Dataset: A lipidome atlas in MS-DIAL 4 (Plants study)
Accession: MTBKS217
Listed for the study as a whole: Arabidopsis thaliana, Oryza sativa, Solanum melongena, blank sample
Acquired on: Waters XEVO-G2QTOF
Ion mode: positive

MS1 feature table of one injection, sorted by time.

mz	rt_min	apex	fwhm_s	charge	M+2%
493.279	1.04	5.6e2	6	-	-
325.239	1.04	1.1e3	6	-	-
215.025	1.04	3.7e2	4	-	-
420.323	1.04	3.2e2	2	-	-
307.224	1.05	6.0e2	2	-	-
149.932	1.05	1.3e3	19	-	-
129.104	1.05	7.2e2	9	-	-
139.047	1.05	4.1e2	2	-	-
182.987	1.06	1.3e3	6	-	-
505.323	1.06	5.7e2	2	-	-
352.252	1.06	3.5e2	2	-	-
601.409	1.06	5.7e2	2	-	-
510.290	1.06	4.3e2	1	-	-
350.183	1.07	5.8e2	1	-	-
149.029	1.07	2.8e2	2	-	-
504.318	1.07	1.9e3	6	-	-
351.252	1.08	9.3e2	2	-	-
241.205	1.08	3.4e2	2	-	-
114.092	1.08	3.2e2	3	-	-
149.019	1.08	3.9e2	2	-	-
216.034	1.08	3.2e2	2	-	-
277.174	1.08	2.8e2	2	-	-
601.421	1.09	6.4e2	4	-	-
155.977	1.09	5.5e2	6	-	-
328.235	1.09	3.0e2	2	-	-
510.272	1.09	2.7e2	1	-	-
327.232	1.09	7.2e2	3	-	-
391.287	1.09	6.7e2	3	-	-
307.219	1.09	5.9e2	2	-	-
505.313	1.11	3.4e2	4	-	-
181.127	1.11	2.8e2	2	-	-
171.130	1.11	2.7e2	3	-	-
297.194	1.11	4.0e2	2	-	-
234.059	1.11	3.7e2	2	-	-
171.112	1.11	3.6e2	2	-	-
198.156	1.11	3.0e2	1	-	-
235.168	1.11	5.4e2	2	-	-
144.985	1.11	3.8e2	5	-	-
392.281	1.12	3.5e2	2	-	-
118.086	1.12	3.2e2	2	-	-
295.228	1.12	3.1e2	4	-	-
373.251	1.13	1.1e3	1	-	-
433.330	1.13	1.0e3	5	-	-
327.236	1.13	7.3e2	2	-	-
138.075	1.13	3.2e2	2	-	-
226.226	1.13	6.2e2	1	-	-
181.116	1.13	5.3e2	2	-	-
139.040	1.13	2.8e2	7	-	-
190.958	1.14	1.3e3	9	-	-
155.975	1.14	8.8e2	7	-	-
453.301	1.14	7.2e2	5	-	-
199.171	1.14	6.5e2	5	-	-
251.184	1.14	4.6e2	3	-	-
234.054	1.14	3.9e2	5	-	-
228.194	1.14	3.3e2	2	-	-
600.412	1.14	1.8e3	8	-	-
219.174	1.14	4.1e2	2	-	-
373.255	1.15	1.2e3	2	-	-
216.033	1.15	3.2e2	6	-	-
213.189	1.15	3.2e2	2	-	-
251.191	1.15	3.5e2	4	-	-
181.122	1.15	5.3e2	5	-	-
258.118	1.15	3.2e2	5	-	-
391.265	1.16	1.8e3	6	1	-
374.256	1.16	4.7e2	2	-	-
269.245	1.16	3.3e2	6	-	-
409.273	1.16	2.8e2	2	-	-
277.215	1.17	6.0e2	7	-	-
279.154	1.17	4.2e2	4	-	-
111.093	1.18	3.6e2	9	-	-
171.153	1.19	6.6e2	8	-	-
293.210	1.19	5.4e2	7	-	-
228.198	1.19	4.0e2	5	-	-
118.090	1.19	2.7e2	5	-	-
236.108	1.20	9.4e2	7	-	-
373.254	1.20	9.0e2	5	-	-
828.507	1.20	3.0e2	7	-	-
452.289	1.20	2.9e2	5	-	-
437.203	1.21	6.7e2	5	-	-
278.152	1.21	6.2e2	4	-	-
234.099	1.21	4.5e2	7	-	-
197.002	1.23	1.9e3	21	-	-
436.189	1.23	8.4e2	4	-	-
601.433	1.23	3.4e2	5	-	-
241.206	1.23	2.8e2	6	-	-
188.959	1.24	1.3e3	19	-	-
182.985	1.24	1.2e3	10	-	-
811.515	1.24	4.3e2	8	-	-
147.932	1.24	1.3e3	19	-	-
810.501	1.24	1.2e3	7	-	-
694.396	1.24	8.8e2	3	1	-
259.192	1.24	6.0e2	7	-	-
601.411	1.24	3.5e2	4	-	-
187.122	1.26	4.5e2	13	-	-
251.188	1.26	3.5e2	9	-	-
431.310	1.28	3.5e2	7	-	-
335.259	1.30	7.7e2	8	-	-
613.404	1.33	1.3e3	5	-	-
797.447	1.35	2.7e3	5	1	-
1049.316	1.35	7.6e2	7	-	-
